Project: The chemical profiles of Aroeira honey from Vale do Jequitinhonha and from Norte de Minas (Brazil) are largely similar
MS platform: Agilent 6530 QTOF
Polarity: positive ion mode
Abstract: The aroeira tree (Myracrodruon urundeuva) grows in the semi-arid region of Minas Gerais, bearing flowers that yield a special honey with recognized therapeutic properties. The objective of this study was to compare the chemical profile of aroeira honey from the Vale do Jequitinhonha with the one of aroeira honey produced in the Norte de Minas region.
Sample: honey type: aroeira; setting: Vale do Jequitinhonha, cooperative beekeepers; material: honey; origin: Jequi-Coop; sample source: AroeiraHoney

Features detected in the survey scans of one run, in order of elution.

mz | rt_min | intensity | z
170.080 | 5.60 | 1.3e3 | -
144.065 | 5.60 | 1.1e3 | -
160.084 | 5.60 | 1.1e3 | -
344.136 | 5.61 | 1.4e3 | -
126.948 | 5.61 | 1.3e3 | -
160.088 | 5.61 | 1.2e3 | -
103.054 | 5.63 | 4.1e3 | -
152.108 | 5.63 | 1.6e3 | -
206.092 | 5.63 | 1.2e3 | -
109.943 | 5.64 | 2.6e3 | -
118.065 | 5.64 | 1.9e3 | -
125.927 | 5.64 | 1.4e3 | -
254.992 | 5.64 | 1.1e3 | -
275.110 | 5.65 | 4.2e3 | 1
122.096 | 5.65 | 4.0e3 | -
297.241 | 5.65 | 1.5e3 | -
315.159 | 5.65 | 1.4e3 | -
124.040 | 5.65 | 1.4e3 | -
121.029 | 5.66 | 3.3e3 | -
329.173 | 5.66 | 1.6e3 | -
109.100 | 5.66 | 1.1e3 | -
292.116 | 5.67 | 1.2e3 | -
229.057 | 5.68 | 2.2e3 | -
297.236 | 5.68 | 1.6e3 | -
339.154 | 5.69 | 2.4e3 | -
393.300 | 5.69 | 1.8e3 | -
194.116 | 5.70 | 1.6e3 | -
130.065 | 5.71 | 2.3e3 | -
144.101 | 5.71 | 1.1e3 | -
351.118 | 5.72 | 1.5e3 | -
203.083 | 5.72 | 1.2e3 | -
128.951 | 5.73 | 3.6e3 | -
126.967 | 5.74 | 1.3e3 | -
134.943 | 5.74 | 1.1e3 | -
231.075 | 5.74 | 2.6e3 | 1
170.996 | 5.74 | 1.6e3 | -
139.006 | 5.75 | 1.2e3 | -
270.132 | 5.77 | 1.6e3 | -
152.981 | 5.77 | 1.5e3 | -
478.388 | 5.77 | 1.4e3 | -
126.948 | 5.78 | 1.4e3 | -
110.067 | 5.79 | 1.5e3 | -
365.104 | 5.79 | 1.2e3 | -
365.132 | 5.79 | 1.2e3 | -
353.304 | 5.80 | 1.2e3 | -
131.930 | 5.81 | 4.6e3 | -
109.943 | 5.81 | 1.5e3 | -
124.040 | 5.81 | 1.4e3 | -
273.181 | 5.81 | 1.3e3 | -
122.096 | 5.82 | 3.4e3 | -
122.965 | 5.82 | 1.9e3 | -
244.941 | 5.82 | 1.7e3 | -
393.295 | 5.82 | 1.7e3 | -
105.037 | 5.82 | 1.4e3 | -
121.029 | 5.83 | 3.8e3 | -
299.114 | 5.83 | 2.3e3 | -
133.064 | 5.83 | 1.4e3 | -
255.268 | 5.83 | 1.2e3 | -
315.155 | 5.84 | 2.0e3 | -
124.039 | 5.84 | 1.6e3 | -
254.138 | 5.84 | 1.2e3 | -
290.113 | 5.85 | 1.5e3 | -
120.080 | 5.85 | 1.2e3 | -
134.941 | 5.85 | 1.1e3 | -
229.155 | 5.86 | 1.5e3 | -
365.109 | 5.86 | 1.1e3 | -
122.054 | 5.87 | 1.2e3 | -
254.993 | 5.87 | 1.1e3 | -
140.957 | 5.88 | 1.3e3 | -
233.157 | 5.89 | 3.1e3 | -
234.151 | 5.89 | 1.1e3 | -
251.168 | 5.90 | 1.6e3 | -
262.106 | 5.90 | 2.4e3 | -
322.128 | 5.91 | 4.4e3 | -
339.154 | 5.91 | 3.6e3 | -
111.044 | 5.91 | 1.7e3 | -
339.196 | 5.91 | 1.3e3 | -
188.106 | 5.91 | 1.3e3 | -
381.144 | 5.92 | 2.8e3 | -
130.065 | 5.92 | 1.8e3 | -
338.197 | 5.93 | 3.3e3 | -
263.093 | 5.93 | 2.3e3 | -
543.183 | 5.93 | 2.0e3 | -
177.102 | 5.93 | 1.7e3 | -
132.079 | 5.93 | 1.2e3 | -
132.044 | 5.94 | 1.6e3 | -
136.060 | 5.94 | 1.2e3 | -
383.144 | 5.96 | 4.1e3 | -
134.943 | 5.96 | 1.1e3 | -
353.169 | 5.97 | 2.0e3 | -
351.119 | 5.97 | 1.7e3 | -
116.931 | 5.97 | 1.5e3 | -
292.119 | 5.97 | 1.3e3 | -
156.928 | 5.97 | 1.1e3 | -
114.950 | 5.98 | 1.1e3 | -
152.903 | 5.99 | 1.8e3 | -
365.104 | 5.99 | 1.2e3 | -
100.932 | 6.00 | 1.9e3 | -
120.954 | 6.00 | 1.9e3 | -
141.958 | 6.01 | 1.4e3 | -
